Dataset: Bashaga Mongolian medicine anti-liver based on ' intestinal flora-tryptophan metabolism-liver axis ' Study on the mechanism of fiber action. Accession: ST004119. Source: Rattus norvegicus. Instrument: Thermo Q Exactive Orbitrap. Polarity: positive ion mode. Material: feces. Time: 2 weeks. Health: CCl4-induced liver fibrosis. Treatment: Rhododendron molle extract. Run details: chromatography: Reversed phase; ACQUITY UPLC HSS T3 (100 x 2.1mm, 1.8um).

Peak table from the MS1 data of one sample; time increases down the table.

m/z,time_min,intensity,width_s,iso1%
334.2950,4.69,2.1e6,9,-
403.3530,4.69,1.8e6,9,-
250.1120,4.69,1.4e6,9,-
459.3106,4.69,1.2e6,71,29
410.4099,4.69,7.0e5,11,-
491.2825,4.69,4.7e5,11,-
427.2669,4.69,4.4e5,9,-
149.0598,4.69,3.6e5,22,-
231.1379,4.69,3.0e5,26,-
203.1796,4.69,2.5e5,30,-
362.3263,4.72,2.3e6,11,-
411.3256,4.72,2.1e6,11,-
458.3346,4.72,1.4e6,21,-
177.0547,4.72,9.8e5,13,-
393.3149,4.72,5.5e5,17,-
261.1485,4.76,2.4e6,9,-
280.2635,4.76,2.3e6,9,-
461.3000,4.76,1.6e6,9,27
253.2161,4.76,1.3e6,9,-
151.1119,4.76,4.9e5,26,-
403.2842,4.76,4.2e5,41,-
217.1952,4.76,3.8e5,11,-
109.5220,4.76,3.7e5,45,-
151.0754,4.76,2.6e5,15,-
303.1955,4.76,2.3e5,15,-
169.1223,4.76,2.1e5,11,-
298.2740,4.79,2.2e6,9,-
487.3419,4.79,2.2e6,11,31
673.2895,4.79,1.9e6,11,32
421.3083,4.79,1.5e6,15,-
451.3205,4.79,1.5e6,11,26
355.2947,4.79,1.4e6,11,-
114.0917,4.79,1.4e6,77,-
411.3579,4.79,1.2e6,9,-
383.2944,4.79,1.0e6,11,-
319.6957,4.79,8.2e5,13,47
167.1431,4.79,8.0e5,9,-
405.3150,4.79,6.3e5,15,-
505.3523,4.79,4.8e5,41,-
136.0217,4.79,4.6e5,15,-
377.2316,4.79,3.7e5,45,-
417.2258,4.79,2.5e5,37,-
365.1945,4.79,2.3e5,11,-
297.2424,4.83,2.4e6,17,20
255.2107,4.83,2.3e6,11,-
311.2368,4.83,1.4e6,11,-
227.1642,4.83,1.0e6,9,-
303.1704,4.83,8.8e5,9,-
272.2583,4.83,7.0e5,15,-
283.2421,4.83,6.1e5,9,-
315.2531,4.83,5.1e5,13,-
530.3898,4.83,4.9e5,9,-
171.9930,4.83,4.3e5,48,-
412.2693,4.83,2.6e5,15,-
199.9879,4.83,2.3e5,41,-
397.2737,4.83,1.9e5,37,-
464.3202,4.86,8.8e5,9,-
447.2565,4.86,6.8e5,9,-
244.2635,4.86,6.6e5,9,-
349.3213,4.86,4.7e5,11,-
317.2477,4.86,3.9e5,13,-
556.3633,4.86,3.9e5,9,-
504.3133,4.86,3.6e5,9,-
183.0806,4.86,3.3e5,54,-
307.2632,4.86,2.6e5,32,-
359.2216,4.86,2.0e5,26,-
315.1955,4.86,2.0e5,17,-
306.1905,4.86,1.8e5,30,-
265.1511,4.90,2.2e6,11,28
455.3518,4.90,1.5e6,11,35
361.2847,4.90,1.4e6,11,-
293.6504,4.90,1.2e6,11,-
480.3148,4.90,1.2e6,11,27
473.3624,4.90,1.1e6,13,36
437.3412,4.90,9.8e5,13,38
534.2743,4.90,9.2e5,11,-
429.3368,4.90,5.4e5,34,-
432.2810,4.90,4.2e5,11,-
461.2883,4.90,3.1e5,19,-
491.3728,4.90,2.7e5,15,-
489.2841,4.90,2.1e5,19,-
121.9582,4.90,2.0e5,32,-
441.2623,4.90,1.9e5,15,-
140.9513,4.90,1.9e5,30,-
409.3100,4.94,1.5e6,11,32
271.1151,4.94,1.1e6,11,-
254.2478,4.94,1.1e6,9,-
284.6451,4.94,9.2e5,9,-
277.6756,4.94,7.5e5,11,-
496.3424,4.94,6.7e5,9,-
435.3468,4.94,3.4e5,22,-
417.3000,4.94,3.2e5,39,-
201.9927,4.94,3.1e5,45,-
363.2167,4.94,2.9e5,15,-
375.2529,4.94,2.2e5,17,-
281.1745,4.94,2.0e5,9,-
419.2788,4.94,1.9e5,15,-
258.2427,4.97,3.6e5,11,-
158.9862,4.97,3.2e5,52,-
460.3274,4.97,3.0e5,11,-
